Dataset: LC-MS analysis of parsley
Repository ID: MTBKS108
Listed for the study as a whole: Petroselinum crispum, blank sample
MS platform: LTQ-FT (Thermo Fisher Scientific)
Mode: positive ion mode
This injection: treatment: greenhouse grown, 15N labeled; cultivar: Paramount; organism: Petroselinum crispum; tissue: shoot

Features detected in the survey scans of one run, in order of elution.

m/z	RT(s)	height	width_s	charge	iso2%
462.234	2931	6.1e4	24	-	-
526.249	2933	4.4e4	24	-	-
613.955	2933	3.6e4	18	-	-
690.700	2933	3.2e4	16	-	-
850.087	2933	2.3e4	18	-	-
736.744	2935	3.5e4	18	-	-
480.490	2935	3.1e4	18	-	-
627.324	2937	8.6e4	21	1	-
526.255	2937	4.9e4	16	-	-
480.495	2937	3.7e4	24	-	-
581.648	2939	5.4e4	9	-	-
650.072	2939	5.1e4	12	-	-
673.325	2939	3.7e4	13	-	-
613.962	2939	3.7e4	9	-	-
644.350	2939	3.3e4	21	1	-
564.342	2939	2.8e4	14	1	-
657.351	2939	2.5e4	11	-	-
409.310	2939	2.3e4	18	-	-
442.053	2939	2.3e4	30	-	-
680.408	2939	2.2e4	20	1	-
680.427	2940	5.4e4	15	1	-
474.234	2940	2.3e4	18	-	-
652.355	2942	3.6e4	16	1	-
724.434	2942	2.2e4	15	-	-
518.224	2944	5.2e4	14	1	-
681.108	2944	2.3e4	32	-	-
526.232	2946	5.4e4	11	-	-
650.047	2946	4.8e4	11	-	-
613.934	2946	4.1e4	11	-	-
549.125	2946	3.9e4	18	-	-
690.672	2946	3.6e4	13	-	-
1381.312	2946	3.5e4	12	-	-
736.716	2946	3.5e4	14	-	-
480.473	2946	3.0e4	9	-	-
552.547	2946	2.9e4	11	-	-
1105.045	2946	2.8e4	25	-	-
850.061	2946	2.3e4	7	-	-
442.039	2946	2.3e4	11	-	-
1361.238	2947	6.6e4	42	1	-
136.237	2947	3.7e4	22	-	-
690.682	2947	2.8e4	16	-	-
565.120	2947	2.3e4	27	-	-
650.055	2949	4.0e4	16	-	-
798.508	2949	3.9e4	14	1	-
736.727	2949	3.4e4	14	-	-
1365.346	2949	3.0e4	30	-	-
552.553	2949	2.9e4	13	-	-
754.480	2951	2.2e4	9	-	-
526.250	2953	3.6e4	12	-	-
467.096	2953	2.8e4	21	-	-
1363.246	2953	2.4e4	25	1	-
1364.342	2954	1.1e5	30	-	-
523.349	2954	7.0e4	14	1	-
683.243	2954	3.8e4	17	1	-
451.122	2954	2.4e4	19	-	-
581.655	2954	2.1e4	10	-	-
581.613	2956	5.9e4	10	-	-
526.224	2956	5.8e4	9	-	-
650.036	2956	5.0e4	10	-	-
480.465	2956	3.8e4	14	-	-
474.198	2956	3.8e4	17	1	-
552.533	2956	3.7e4	17	-	-
466.265	2956	3.2e4	12	-	-
643.216	2956	3.1e4	19	1	-
460.312	2956	2.8e4	16	-	-
409.289	2956	2.4e4	23	-	-
613.945	2958	4.5e4	35	-	-
480.483	2958	4.0e4	30	-	-
728.345	2958	2.9e4	16	1	-
442.045	2958	2.8e4	23	-	-
409.302	2958	2.5e4	31	-	-
874.300	2960	9.8e4	12	1	11
393.119	2960	9.2e4	19	1	-
526.242	2960	5.4e4	28	-	-
650.060	2960	5.4e4	26	-	-
488.177	2960	3.3e4	12	-	-
497.115	2960	2.3e4	10	-	-
581.631	2962	5.0e4	42	-	-
464.250	2962	4.2e4	12	-	-
183.086	2962	3.5e4	60	-	-
677.195	2962	2.1e4	14	-	-
480.477	2963	3.0e4	9	-	-
696.376	2965	2.6e4	17	1	-
581.637	2966	4.0e4	5	-	-
538.360	2966	2.9e4	15	1	-
510.255	2966	2.8e4	15	-	-
696.397	2968	8.4e4	14	1	21
717.351	2968	3.0e4	14	1	-
613.957	2968	2.8e4	14	-	-
480.488	2968	2.4e4	9	-	-
724.453	2968	2.1e4	14	1	-
661.384	2970	1.1e5	14	1	7
331.195	2970	3.3e4	10	2	-
339.709	2970	2.8e4	12	2	-
521.333	2970	2.2e4	14	-	-
594.241	2970	2.2e4	14	-	-
650.075	2972	2.8e4	19	-	-
608.368	2973	3.3e4	16	1	-
1301.309	2973	2.5e4	52	-	-
596.256	2973	2.5e4	14	-	-
1417.322	2975	1.1e5	15	1	33
526.223	2975	2.2e4	19	-	-
436.218	2975	2.1e4	22	-	-
681.271	2977	6.8e4	17	1	-
581.622	2977	3.4e4	16	-	-
565.156	2977	2.5e4	23	-	-
613.932	2977	2.3e4	9	-	-
737.100	2979	4.5e4	8	1	28
1165.291	2981	3.0e4	14	1	-
1387.309	2983	6.3e4	27	1	33
737.104	2983	5.0e4	12	1	26
425.093	2983	4.0e4	19	1	-
183.086	2983	3.1e4	40	-	-
584.256	2985	8.2e4	16	1	-
607.167	2985	4.5e4	16	1	-
651.118	2985	2.3e4	29	-	-
526.230	2987	3.1e4	23	-	-
530.188	2989	4.0e4	23	1	-
440.249	2989	3.8e4	13	-	-
581.620	2989	3.1e4	11	-	-
650.044	2989	2.8e4	12	-	-
995.306	2991	5.4e4	15	1	22
545.203	2992	3.9e4	13	1	-
565.156	2992	2.8e4	38	-	-
510.255	2994	2.6e4	17	1	-
483.135	2994	2.2e4	17	-	-
705.410	2996	3.7e4	15	1	-
353.208	2996	3.1e4	17	2	-
654.298	2996	3.1e4	15	1	-
650.066	2996	2.8e4	13	-	-
361.721	2998	7.6e4	13	2	-
379.240	2998	4.1e4	13	-	-
504.339	3000	3.9e4	19	1	-
609.349	3000	3.1e4	17	1	-
581.619	3002	2.4e4	8	-	-
914.497	3004	2.6e4	12	1	-
449.239	3006	7.4e4	13	1	-
486.255	3006	6.9e4	13	1	-
464.250	3006	4.5e4	13	1	9
480.487	3006	2.2e4	10	-	-
613.952	3006	2.2e4	13	-	-
730.351	3008	7.0e4	21	1	12
317.196	3008	3.6e4	11	1	-
398.239	3008	3.1e4	15	1	-
535.109	3008	2.5e4	25	-	-
652.394	3008	2.5e4	15	1	-
462.234	3010	9.4e4	17	1	-
538.359	3010	3.8e4	19	-	-
474.161	3010	2.9e4	17	1	-
521.333	3010	2.7e4	17	1	-
581.605	3010	2.5e4	15	-	-
526.216	3010	2.4e4	13	-	-
553.156	3013	4.0e4	13	1	-
607.167	3013	3.5e4	13	1	-
683.386	3015	3.0e4	13	1	-
401.253	3019	6.6e4	16	2	-
572.256	3019	4.2e4	14	-	-
1199.276	3019	2.5e4	26	-	-
510.255	3019	2.2e4	16	-	-
383.735	3021	8.6e4	12	2	-
1169.264	3021	8.0e4	27	1	30
375.221	3021	3.7e4	12	2	-
425.093	3021	2.8e4	20	-	-
613.931	3021	2.7e4	14	-	-
183.086	3023	3.1e4	41	-	-
440.249	3023	2.5e4	12	-	-
436.218	3025	4.7e4	20	1	-
483.187	3025	2.9e4	14	-	-
581.659	3029	3.3e4	16	-	-
526.263	3029	3.1e4	16	-	-
1285.276	3031	3.8e4	16	1	30
650.051	3031	3.2e4	31	-	-
1381.317	3031	2.4e4	52	-	-
594.182	3033	3.6e4	20	1	-
581.628	3033	3.5e4	45	-	-
459.223	3035	4.6e4	18	1	-
526.231	3035	3.2e4	11	-	-
613.933	3035	2.3e4	26	-	-
650.061	3037	2.6e4	28	-	-
548.365	3039	5.8e4	18	1	-
559.145	3039	3.2e4	24	1	-
581.638	3039	3.1e4	26	-	-
665.375	3039	2.3e4	15	-	-
630.298	3039	2.3e4	13	1	-
534.218	3039	2.2e4	14	1	-
472.312	3039	2.1e4	13	-	-
405.748	3041	2.8e4	6	2	-
572.255	3043	6.9e4	17	1	-
707.219	3043	2.3e4	15	1	-
423.266	3045	9.4e4	12	2	-
828.499	3045	7.5e4	14	1	9
476.176	3045	4.0e4	15	1	-
474.161	3045	2.2e4	17	-	-
711.193	3047	8.3e4	14	1	9
405.748	3047	5.0e4	10	-	-
462.234	3051	6.7e4	21	1	4
464.249	3054	2.6e4	15	1	-
581.645	3054	2.2e4	19	-	-
442.265	3056	4.4e4	17	1	-
402.176	3056	2.2e4	21	-	-
525.197	3058	6.4e4	13	1	-
1038.226	3058	2.9e4	15	1	-
1285.311	3060	2.3e4	14	1	-
1199.276	3062	4.3e4	38	1	23
454.265	3064	2.7e4	16	1	-
654.298	3066	1.1e5	14	1	5
483.135	3066	5.2e4	16	1	-
872.526	3066	3.0e4	14	1	-
549.099	3066	2.2e4	10	-	-
650.045	3066	2.2e4	31	-	-
696.215	3068	5.5e4	20	1	7
445.279	3068	4.4e4	18	2	-
445.280	3070	3.9e4	16	2	-
697.266	3070	3.2e4	16	1	-
754.427	3070	3.0e4	18	1	-
680.274	3070	2.9e4	14	1	-
581.615	3072	2.7e4	8	-	-
650.034	3072	2.6e4	21	-	-
592.391	3074	7.2e4	18	1	6
819.212	3074	6.1e4	16	1	12
693.167	3074	3.8e4	17	1	-
581.602	3076	2.1e4	18	-	-
596.256	3079	5.4e4	19	1	-
516.338	3079	2.2e4	17	1	-
183.086	3081	3.0e4	33	-	-
548.365	3081	2.3e4	30	1	-
442.265	3083	3.0e4	15	-	-
471.204	3083	2.9e4	19	1	-
467.292	3087	3.0e4	14	2	-
779.204	3089	7.5e4	16	1	12
611.219	3089	2.9e4	16	1	-
581.629	3089	2.6e4	16	-	-
575.197	3089	2.4e4	16	1	-
593.208	3091	6.2e4	16	1	-
696.214	3091	5.0e4	20	-	-
526.243	3091	2.3e4	24	-	-
798.452	3093	3.6e4	16	1	-
851.262	3095	2.5e4	14	1	-
436.218	3097	2.4e4	20	1	-
857.214	3099	1.0e5	16	1	12
443.155	3099	4.8e4	16	1	-
183.086	3099	2.5e4	58	-	-
425.144	3101	5.5e4	18	1	-
486.291	3101	2.9e4	16	1	-
636.417	3105	7.2e4	16	1	-
476.176	3105	2.4e4	20	1	-
592.391	3111	4.2e4	28	1	-
697.265	3111	2.2e4	18	1	-
842.479	3115	2.8e4	14	1	-
631.203	3117	7.4e4	16	1	7
666.240	3117	2.8e4	14	1	-
512.271	3121	3.8e4	14	1	-
914.497	3123	5.3e4	20	1	-
581.625	3123	2.4e4	10	-	-
526.232	3123	2.4e4	10	-	-
607.150	3125	4.1e4	16	1	-
581.649	3125	2.6e4	14	-	-
526.254	3127	2.5e4	6	-	-
650.070	3127	2.2e4	24	-	-
1299.328	3127	2.2e4	12	1	36
596.256	3131	3.7e4	18	1	-
526.246	3131	2.5e4	22	-	-
680.443	3133	5.4e4	16	1	-
1045.247	3133	2.4e4	16	1	22
671.162	3133	2.3e4	12	-	-
460.182	3135	2.7e4	16	1	-
452.269	3135	2.5e4	14	2	-
473.144	3137	2.2e4	20	1	-
636.417	3143	5.7e4	31	1	-
721.210	3143	2.2e4	16	1	-
474.282	3152	2.3e4	15	2	-
531.252	3154	6.5e4	15	1	-
821.229	3154	2.8e4	19	1	17
902.273	3156	2.7e4	26	1	-
665.172	3158	4.3e4	15	1	-
559.145	3158	3.3e4	23	1	-
1077.252	3158	3.0e4	21	1	28
637.177	3160	4.6e4	16	1	-
724.469	3160	3.7e4	15	-	-
793.219	3164	6.0e4	18	1	13
680.443	3169	5.5e4	27	1	7
641.150	3169	4.7e4	16	1	-
496.295	3169	2.2e4	16	2	-
1112.564	3172	5.0e4	41	1	-
1113.064	3172	2.1e4	30	-	-
781.219	3174	4.7e4	16	1	10
1111.814	3174	3.4e4	36	1	-
183.086	3176	2.3e4	38	-	-
1111.564	3176	2.2e4	41	2	-
723.177	3178	3.8e4	23	1	-
621.145	3181	2.2e4	18	1	-
393.265	3181	2.1e4	16	2	-
637.177	3183	8.3e4	14	1	6
183.086	3183	2.5e4	20	-	-
849.245	3185	8.1e4	20	1	12
1112.314	3185	4.9e4	36	-	-
724.469	3190	4.4e4	24	1	-
783.235	3192	2.7e4	18	1	-
444.150	3194	5.5e4	20	1	-
183.086	3194	2.3e4	11	-	-
605.114	3196	3.1e4	31	1	8
637.244	3198	2.8e4	31	1	-
468.317	3198	2.1e4	17	1	-
451.290	3200	2.6e4	20	1	-
851.261	3207	2.2e4	18	1	-
393.265	3214	2.8e4	18	2	-
768.495	3214	2.4e4	24	1	-
442.265	3227	6.0e4	15	1	-
479.155	3229	3.9e4	17	1	-
415.278	3229	2.7e4	21	-	-
496.181	3229	2.1e4	17	1	-
183.086	3235	2.7e4	37	1	-
556.202	3237	2.4e4	15	1	-
834.318	3239	2.2e4	15	1	-
865.349	3242	3.6e4	15	1	-
805.219	3244	3.6e4	22	1	-
797.193	3246	5.0e4	15	1	10
623.265	3246	3.3e4	20	1	-
672.193	3248	5.8e4	17	1	8
437.291	3250	3.4e4	19	2	-
418.207	3255	2.3e4	19	1	-
707.182	3259	2.1e4	17	1	-
598.271	3261	5.5e4	17	1	-
595.145	3261	3.3e4	17	1	-
635.197	3263	8.0e4	15	1	7
183.086	3265	2.5e4	39	-	-
801.224	3268	3.7e4	30	1	12
459.304	3268	2.7e4	22	2	-
665.171	3274	3.2e4	15	1	-
550.322	3278	3.7e4	13	1	-
526.229	3283	6.1e4	19	1	4
509.202	3285	4.0e4	17	1	-
951.351	3285	2.9e4	37	1	10
481.317	3285	2.3e4	21	2	-
183.086	3287	2.3e4	82	-	-
685.177	3291	6.5e4	15	1	9
554.317	3291	4.6e4	15	1	-
537.291	3293	4.9e4	15	1	-
837.245	3296	3.0e4	19	1	-
1083.428	3300	8.6e4	30	1	21
623.264	3304	5.8e4	17	1	6
563.139	3315	5.1e4	17	1	-
183.086	3319	2.6e4	57	-	-
1005.266	3322	3.2e4	17	1	18
951.351	3330	7.0e4	19	1	15
747.251	3334	8.4e4	17	1	7
581.599	3336	2.2e4	13	-	-
1192.355	3338	1.1e5	19	1	27
471.150	3338	8.9e4	21	1	-
1175.327	3340	1.1e5	15	1	22
1011.280	3340	4.0e4	17	1	19
847.231	3340	3.6e4	13	1	-
526.218	3343	3.1e4	19	-	-
581.608	3343	3.0e4	21	-	-
581.127	3343	2.6e4	31	-	-
613.926	3343	2.4e4	27	-	-
413.108	3345	1.1e5	27	1	-
789.189	3345	6.2e4	21	1	13
953.237	3347	5.3e4	21	1	20
597.101	3347	3.4e4	29	1	-
561.160	3347	3.1e4	19	1	-
559.132	3349	9.1e4	25	1	5
576.157	3349	5.6e4	27	1	9
183.086	3353	2.8e4	86	-	-
474.300	3353	2.8e4	19	2	-
1048.310	3355	4.1e4	16	1	24
821.250	3361	3.4e4	17	1	8
418.207	3361	3.4e4	17	1	-
496.313	3363	2.5e4	17	2	-
1169.429	3370	9.2e4	15	1	23
831.235	3372	3.2e4	15	1	11
1105.285	3374	2.2e4	19	1	21
518.327	3376	2.2e4	12	2	-
655.143	3382	6.0e4	13	1	-
636.162	3382	3.8e4	19	2	-
526.243	3382	3.1e4	25	-	-
581.648	3382	3.0e4	23	-	-
690.688	3382	2.2e4	15	-	-
944.253	3382	2.1e4	17	2	-
271.081	3385	4.5e4	13	1	-
1250.319	3385	4.3e4	20	1	30
526.212	3385	4.1e4	13	-	-
644.148	3385	3.7e4	19	2	-
650.023	3385	3.5e4	24	-	-
480.455	3385	2.8e4	18	-	-
494.167	3387	7.0e4	24	-	-
905.233	3387	4.4e4	16	-	-
1069.265	3387	4.3e4	18	1	-
670.100	3387	3.2e4	9	-	-
1357.408	3387	3.0e4	14	1	39
711.126	3387	2.7e4	10	1	-
453.131	3389	1.1e5	22	1	-
649.214	3389	1.1e5	16	1	7
923.285	3389	6.1e4	18	1	14
639.170	3389	5.6e4	26	-	-
271.081	3389	4.9e4	14	-	-
581.622	3389	4.8e4	23	-	-
1286.281	3389	3.3e4	13	1	-
307.103	3389	3.2e4	15	-	-
887.263	3389	3.1e4	16	1	-
